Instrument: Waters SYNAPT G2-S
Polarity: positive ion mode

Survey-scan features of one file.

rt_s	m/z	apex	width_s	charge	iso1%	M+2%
126	225.110	1.0e4	5	-	-	-
126	209.117	9.3e3	4	-	-	-
127	180.102	2.7e4	3	-	-	-
127	208.097	1.2e4	3	-	-	-
127	331.136	9.9e3	4	-	-	-
128	182.129	2.7e4	5	-	-	-
128	158.097	1.6e4	4	-	-	-
128	170.097	1.5e4	4	1	12	-
132	297.144	3.5e4	5	1	15	-
132	431.097	3.0e4	5	-	-	-
132	255.065	2.5e4	4	-	-	-
132	319.126	1.4e4	3	-	-	-
132	316.212	1.2e4	6	-	-	-
132	239.139	1.0e4	3	-	-	-
132	192.102	9.3e3	3	-	-	-
133	216.123	2.0e4	4	1	19	-
133	238.105	1.1e4	4	1	11	-
137	267.080	1.6e4	4	1	12	-
137	121.029	1.1e4	3	-	-	-
138	130.066	2.1e5	4	-	-	-
138	182.129	1.4e5	4	1	8	1
138	233.092	5.0e4	3	-	-	-
138	255.074	1.8e4	3	-	-	-
138	158.060	1.2e4	3	-	-	-
140	257.081	1.1e5	3	1	12	-
140	455.094	9.1e3	3	-	-	-
145	226.144	3.2e4	3	1	11	-
145	208.095	1.1e4	3	-	-	-
146	447.092	1.6e5	4	1	18	4
146	271.060	1.0e5	4	1	13	-
147	477.102	3.1e4	4	-	-	-
147	301.070	1.8e4	4	-	-	-
147	344.206	1.5e4	4	-	-	-
148	503.118	2.3e4	7	-	-	-
148	255.065	1.1e4	5	1	18	-
149	316.212	2.1e4	3	-	-	-
150	234.149	1.8e4	3	1	16	-
152	273.076	1.5e5	4	1	13	-
152	449.108	6.4e4	4	1	19	3
152	230.139	3.0e4	4	1	11	-
152	252.121	1.4e4	4	1	11	-
153	316.212	3.3e4	4	1	16	-
157	270.079	1.1e4	12	1	14	6
159	206.081	1.1e4	4	-	-	-
160	239.139	4.7e4	4	1	13	-
160	134.097	2.6e4	4	1	11	-
160	305.110	1.5e4	3	-	-	-
160	197.129	1.3e4	5	1	12	-
160	242.139	1.1e4	3	1	13	-
161	271.060	2.6e4	5	1	13	-
161	226.144	9.5e3	5	-	-	-
163	191.118	1.9e4	4	-	-	-
164	252.160	1.8e4	5	1	16	-
164	289.116	1.6e4	3	-	-	-
166	230.079	1.9e4	4	1	14	-
166	105.070	1.5e4	4	1	8	-
166	133.065	1.2e4	4	1	9	-
166	208.097	1.1e4	4	-	-	-
168	267.136	2.3e4	6	1	19	-
169	220.064	3.4e4	5	1	9	5
169	175.148	9.2e3	4	1	15	-
170	170.118	1.0e4	4	-	-	-
173	309.145	3.9e4	4	1	17	3
174	177.164	4.2e4	6	1	13	-
174	411.199	3.0e4	7	1	19	-
175	170.060	1.7e4	3	-	-	-
176	273.076	4.1e4	4	1	16	-
177	146.061	1.3e4	5	-	-	-
177	118.065	1.2e4	5	-	-	-
180	130.066	1.8e4	4	-	-	-
180	186.113	1.4e4	4	-	-	-
180	172.076	1.3e4	4	1	10	-
180	247.108	9.8e3	4	-	-	-
182	416.264	1.7e4	4	1	20	-
184	436.160	9.3e4	4	1	18	3
184	243.102	6.8e4	4	1	13	-
184	441.115	3.9e4	4	1	17	-
184	383.113	2.0e4	4	1	20	-
184	123.044	1.1e4	4	1	9	-
185	131.050	2.4e5	4	1	8	-
185	103.055	1.2e5	4	1	7	-
185	228.063	2.9e4	4	1	12	-
185	654.175	1.6e4	4	-	-	-
185	206.082	1.3e4	4	1	11	-
185	118.066	1.1e4	4	1	8	-
186	449.102	1.9e4	5	1	20	-
188	297.145	1.0e5	4	1	12	2
188	255.134	1.5e4	4	1	14	-
188	192.102	1.4e4	4	-	-	-
190	243.102	1.3e5	5	1	13	1
190	383.112	9.5e4	5	1	19	3
190	436.160	8.7e4	5	1	19	4
190	419.133	2.7e4	5	1	22	4
190	133.065	1.1e4	5	1	13	-
191	441.115	4.1e4	5	1	19	4
191	308.104	3.8e4	5	-	-	-
191	123.044	2.8e4	5	1	8	-
191	309.110	1.6e4	5	1	16	-
191	107.050	1.4e4	5	-	-	-
191	267.101	1.4e4	7	1	16	-
191	365.102	1.2e4	5	1	19	-
191	457.087	1.1e4	5	1	23	9
192	372.238	1.8e4	4	1	20	-
193	238.144	1.0e4	5	1	13	-
201	239.139	3.2e4	4	1	14	-
201	134.097	1.6e4	4	1	8	-
209	216.139	8.5e4	5	1	12	-
209	150.092	1.9e4	5	1	10	-
209	201.115	1.4e4	6	1	15	-
212	245.096	5.8e4	5	-	-	-
213	519.113	1.4e4	5	1	27	-
214	175.148	1.9e4	4	1	13	-
214	409.183	1.6e4	4	1	21	-
217	255.065	3.8e4	18	1	16	2
222	281.150	1.4e4	4	1	15	-
224	270.170	1.5e5	4	1	13	-
224	252.160	1.1e5	4	-	-	-
224	292.152	3.7e4	4	1	13	-
224	177.128	2.7e4	4	1	12	-
224	149.133	9.2e3	4	1	11	-
228	234.149	3.0e4	5	1	14	-
242	397.183	2.3e4	6	1	18	4
242	195.138	1.6e4	6	1	17	-
265	275.092	9.6e3	5	1	16	-
265	299.055	9.1e3	5	1	16	-
268	255.065	1.1e5	5	1	13	-
282	445.112	1.9e4	5	1	21	3
282	269.081	9.2e3	5	1	13	-
289	374.253	1.7e4	5	1	22	3
315	285.075	1.6e4	4	1	16	-
320	251.162	5.5e4	4	1	12	-
327	259.096	8.8e4	4	1	14	-
327	489.102	4.3e4	3	-	-	-
327	313.070	2.4e4	3	-	-	-
327	149.060	2.0e4	4	-	-	-
327	435.128	1.8e4	4	-	-	-
328	298.201	1.7e4	4	-	-	-
330	705.381	3.5e4	6	1	34	9
330	374.253	3.1e4	6	1	19	3
331	323.058	2.1e4	9	1	15	5
336	243.101	9.7e3	12	-	-	-
343	244.154	1.5e4	4	1	17	-
344	235.108	9.6e3	4	-	-	-
345	285.076	9.7e3	4	-	-	-
346	398.253	2.2e4	4	-	-	-
346	344.153	1.0e4	4	1	18	-
346	271.060	1.0e4	9	-	-	-
349	410.180	5.1e4	3	-	-	-
349	1118.371	1.7e4	4	-	-	-
350	1097.722	1.4e5	5	-	-	-
350	1097.781	1.3e5	5	-	-	-
350	1166.267	1.3e5	4	-	-	-
350	1166.204	1.3e5	4	-	-	-
350	1097.663	1.3e5	5	-	-	-
350	1097.604	1.2e5	5	-	-	-
350	1097.840	1.2e5	5	-	-	-
350	1166.329	1.2e5	4	1	4	-
350	1036.793	1.2e5	5	-	-	-
350	1036.738	1.1e5	5	-	-	-
350	1166.141	1.1e5	5	-	-	-
350	1166.392	1.1e5	4	-	-	-
350	1036.905	1.0e5	4	-	-	-
350	1036.682	1.0e5	5	-	-	-
350	1097.899	9.6e4	5	-	-	-
350	1036.626	9.3e4	5	-	-	-
350	1097.545	9.1e4	5	-	-	-
350	1166.080	9.0e4	4	-	-	-
350	1097.958	8.4e4	5	-	-	-
350	982.278	8.4e4	5	-	-	-
350	1097.486	7.9e4	5	-	-	-
350	982.225	7.8e4	5	-	-	-
350	982.330	7.3e4	5	-	-	-
350	982.173	7.3e4	4	-	-	-
350	982.383	6.8e4	5	-	-	-
350	1037.016	6.8e4	5	-	-	-
350	1166.015	6.7e4	5	2	102	-
350	1098.016	6.5e4	5	-	-	-
350	1037.072	5.7e4	4	-	-	-
350	1097.428	5.4e4	5	-	-	-
350	982.120	5.4e4	5	-	-	-
350	1166.579	5.3e4	5	-	-	-
350	982.436	5.3e4	5	-	-	-
350	1036.515	5.1e4	5	3	217	-
350	1165.954	4.9e4	5	2	173	-
350	982.489	4.2e4	4	-	-	-
350	1037.126	3.9e4	4	-	-	-
350	1098.075	3.9e4	5	-	-	-
350	982.066	3.9e4	5	-	-	-
350	933.214	3.9e4	4	-	-	-
350	933.163	3.8e4	5	-	-	-
350	1166.642	3.7e4	5	-	-	-
350	933.264	3.6e4	4	-	-	-
350	1097.369	3.5e4	5	-	-	-
350	933.315	3.3e4	4	-	-	-
350	982.542	3.2e4	5	-	-	-
350	982.014	3.2e4	7	-	-	-
350	933.114	3.0e4	4	-	-	-
350	933.064	2.9e4	4	-	-	-
350	933.365	2.8e4	5	-	-	-
350	1098.134	2.7e4	9	-	-	-
350	933.013	2.5e4	4	-	-	-
350	982.594	2.4e4	4	-	-	-
350	933.414	2.0e4	4	-	-	-
350	1097.309	2.0e4	4	1	55	35
350	1098.251	1.9e4	5	-	-	-
350	1037.238	1.8e4	4	-	-	-
350	982.648	1.8e4	5	-	-	-
350	1036.403	1.7e4	4	1	45	-
350	1100.014	1.7e4	4	-	-	-
350	981.960	1.7e4	4	-	-	-
350	888.727	1.6e4	3	-	-	-
350	1099.838	1.5e4	6	-	-	-
350	1188.081	1.5e4	4	-	-	-
350	1168.763	1.5e4	12	-	-	-
350	1099.898	1.5e4	8	-	-	-
350	932.963	1.4e4	5	2	120	-
350	1168.516	1.4e4	6	-	-	-
350	1099.959	1.4e4	8	-	-	-
350	933.514	1.4e4	4	-	-	-
350	888.776	1.4e4	4	-	-	-
350	1168.578	1.4e4	6	-	-	-
350	888.824	1.3e4	5	-	-	-
350	888.918	1.2e4	4	-	-	-
350	1103.431	1.2e4	4	-	-	-
350	1168.644	1.2e4	5	-	-	-
350	982.698	1.1e4	9	-	-	-
350	1103.603	1.1e4	6	-	-	-
350	1172.452	1.1e4	4	-	-	-
350	933.567	1.0e4	6	-	-	-
350	1103.661	9.8e3	7	-	-	-
350	888.680	9.4e3	4	-	-	-
351	1100.072	1.8e4	6	-	-	-
351	1168.827	1.5e4	9	-	-	-
351	1039.014	1.4e4	6	-	-	-
351	1038.846	1.3e4	8	3	231	-
351	1176.328	1.0e4	12	-	-	-
351	984.277	9.6e3	4	-	-	-
351	984.222	9.5e3	6	-	-	-
351	984.379	9.3e3	8	-	-	-
352	1101.428	1.1e5	8	-	-	-
352	1101.486	1.0e5	8	-	-	-
352	1040.238	1.0e5	8	-	-	-
352	1101.369	1.0e5	8	-	-	-
352	1040.293	9.6e4	8	-	-	-
352	1170.266	9.5e4	9	-	-	-
352	1170.204	9.3e4	8	-	-	-
352	1170.141	9.2e4	8	-	-	-
352	1101.310	9.1e4	8	-	-	-
352	1040.181	8.1e4	8	-	-	-
352	1101.251	8.0e4	8	-	-	-
352	1170.079	7.6e4	8	-	-	-
352	985.541	7.2e4	7	-	-	-
352	985.594	7.1e4	8	-	-	-
352	985.699	6.2e4	8	-	-	-
352	1101.192	6.1e4	8	1	14	7
352	985.488	5.7e4	7	-	-	-
352	985.436	5.5e4	7	-	-	-
352	1101.133	4.8e4	8	-	-	-
352	936.363	4.1e4	8	-	-	-
352	985.383	3.9e4	7	-	-	-
352	1169.890	3.7e4	8	2	203	-
352	936.314	3.7e4	7	-	-	-
352	936.414	3.4e4	8	-	-	-
352	985.330	2.9e4	8	-	-	-
352	1101.073	2.9e4	9	-	-	-
352	936.514	2.9e4	9	-	-	-
352	1100.250	2.9e4	9	-	-	-
352	984.592	2.5e4	8	-	-	-
352	1168.952	2.5e4	10	-	-	-
352	936.564	2.3e4	9	-	-	-
352	985.278	2.3e4	8	-	-	-
352	1038.960	1.6e4	6	3	285	-
352	891.870	1.4e4	6	-	-	-
352	1099.717	1.4e4	5	-	-	-
352	891.727	1.3e4	6	3	87	-
352	1107.312	1.2e4	12	1	52	-
352	1038.565	1.1e4	4	3	109	-
352	1099.665	1.1e4	4	-	-	-
352	1038.733	1.1e4	5	-	-	-
352	891.633	1.0e4	6	3	119	-
352	935.363	1.0e4	7	2	148	-
352	1107.193	9.5e3	10	-	-	-
352	1107.430	9.4e3	9	-	-	-
353	1100.543	8.9e4	8	1	110	-
353	1100.661	8.0e4	8	-	-	-
353	1039.459	7.6e4	8	-	-	-
353	1100.485	7.5e4	9	-	-	-
353	985.646	7.3e4	8	-	-	-
353	1040.515	6.8e4	11	-	-	-
353	1039.403	6.6e4	9	-	-	-
353	1100.426	6.5e4	9	-	-	-
353	1039.347	6.0e4	8	3	134	-
353	985.751	5.9e4	8	-	-	-
353	1169.139	5.9e4	9	-	-	-
353	984.855	5.3e4	8	1	81	-
353	1039.736	5.2e4	7	3	101	-
353	985.804	5.0e4	9	-	-	-
353	1100.366	4.9e4	11	-	-	-
353	1169.077	4.8e4	9	-	-	-
353	984.750	4.7e4	8	-	-	-
353	1100.837	4.7e4	9	1	108	-
353	984.960	4.7e4	7	1	70	-
353	984.802	4.5e4	8	-	-	-
353	1100.308	4.0e4	10	-	-	-
353	984.697	3.8e4	8	-	-	-
353	1169.016	3.7e4	10	2	137	-
353	936.464	3.6e4	8	-	-	-
353	1169.638	3.6e4	8	-	-	-
353	1169.828	3.4e4	8	1	76	-
353	985.013	3.4e4	8	1	80	-
353	984.645	3.2e4	8	-	-	-
353	1169.701	3.2e4	8	-	-	-
353	1039.793	3.1e4	8	3	214	-
353	1101.015	3.0e4	8	1	99	-
353	1100.957	3.0e4	9	-	-	-
353	985.067	2.9e4	8	1	55	-
353	1169.765	2.8e4	8	-	-	-
353	935.614	2.6e4	8	1	93	-
353	935.663	2.5e4	8	2	100	-
353	935.562	2.5e4	8	-	-	-
353	935.713	2.4e4	8	1	66	-
353	985.118	2.4e4	8	1	70	-
353	985.222	2.2e4	6	1	40	-
353	935.763	2.2e4	7	2	147	-
353	985.171	2.1e4	7	1	53	-
353	1100.191	2.1e4	9	-	-	-
353	935.813	1.9e4	8	1	68	-
353	1168.890	1.9e4	9	-	-	-
353	984.539	1.6e4	8	-	-	-
353	984.487	1.5e4	9	-	-	-
353	935.463	1.5e4	8	2	57	-
353	935.412	1.5e4	7	2	97	-
353	984.330	1.2e4	5	-	-	-
353	891.012	1.1e4	6	-	-	-
353	891.107	1.0e4	6	1	82	-
353	891.155	1.0e4	6	-	-	-
353	891.202	9.9e3	8	-	-	-
353	891.060	9.9e3	6	-	-	-
353	1099.604	9.8e3	10	-	-	-
353	1099.423	9.6e3	10	-	-	-
353	1099.538	9.1e3	9	-	-	-
354	1101.662	1.1e5	11	-	-	-
354	1169.390	8.8e4	10	1	85	-
354	1100.602	8.6e4	8	1	101	-
354	1040.629	7.7e4	11	-	-	-
354	1100.719	7.6e4	10	1	104	-
354	1169.327	7.5e4	11	1	112	-
354	1169.265	7.4e4	11	-	-	-
354	1169.202	6.4e4	9	-	-	-
354	1169.452	6.0e4	8	2	78	-
354	1100.779	5.6e4	8	-	-	-
354	984.908	4.3e4	7	1	86	-
354	1040.849	2.1e4	8	-	-	-
354	935.512	1.8e4	8	-	-	-
355	1101.780	9.7e4	11	-	-	-
355	1170.579	6.3e4	8	-	-	-
355	1040.571	6.2e4	11	-	-	-
355	1170.639	5.4e4	10	-	-	-
355	1170.764	4.4e4	10	-	-	-
355	1040.683	4.3e4	8	-	-	-
355	1101.898	4.2e4	8	-	-	-
355	1170.702	4.1e4	10	-	-	-
355	1040.737	3.9e4	8	-	-	-
355	1101.958	3.7e4	7	-	-	-
355	1040.905	2.1e4	10	-	-	-
355	936.764	1.3e4	7	-	-	-
355	1102.253	1.3e4	12	-	-	-
355	1040.960	1.3e4	7	-	-	-
357	1166.956	9.2e3	13	-	-	-
360	1169.567	8.5e4	4	-	-	-
360	1050.515	7.9e4	3	-	-	-
360	1100.890	6.6e4	4	-	-	-
360	1039.961	6.1e4	4	-	-	-
360	1112.491	5.6e4	3	-	-	-
360	1050.408	4.2e4	4	-	-	-
360	1112.257	3.9e4	5	-	-	-
360	1102.074	3.5e4	10	-	-	-
360	1112.430	3.5e4	6	-	-	-
360	982.186	3.4e4	6	-	-	-
360	1181.838	3.4e4	4	-	-	-
360	1112.733	3.3e4	3	-	-	-
360	1050.572	3.2e4	3	-	-	-
360	1112.192	3.2e4	5	-	-	-
360	1039.063	3.1e4	4	-	-	-
360	1097.359	3.0e4	3	-	-	-
360	1112.662	3.0e4	3	-	-	-
360	1168.696	3.0e4	4	-	-	-
360	995.437	2.8e4	3	-	-	-
360	1111.953	2.7e4	4	-	-	-
360	1111.896	2.6e4	5	-	-	-
360	1166.823	2.6e4	8	-	-	-
360	1036.398	2.5e4	7	-	-	-
360	1192.156	2.4e4	6	-	-	-
360	1102.135	2.4e4	11	-	-	-
360	1103.548	2.3e4	4	-	-	-
360	1192.264	2.2e4	8	-	-	-
360	1168.247	2.2e4	9	-	-	-
360	1175.388	2.2e4	4	-	-	-
360	1037.293	2.0e4	7	-	-	-
360	1097.291	1.9e4	6	-	-	-
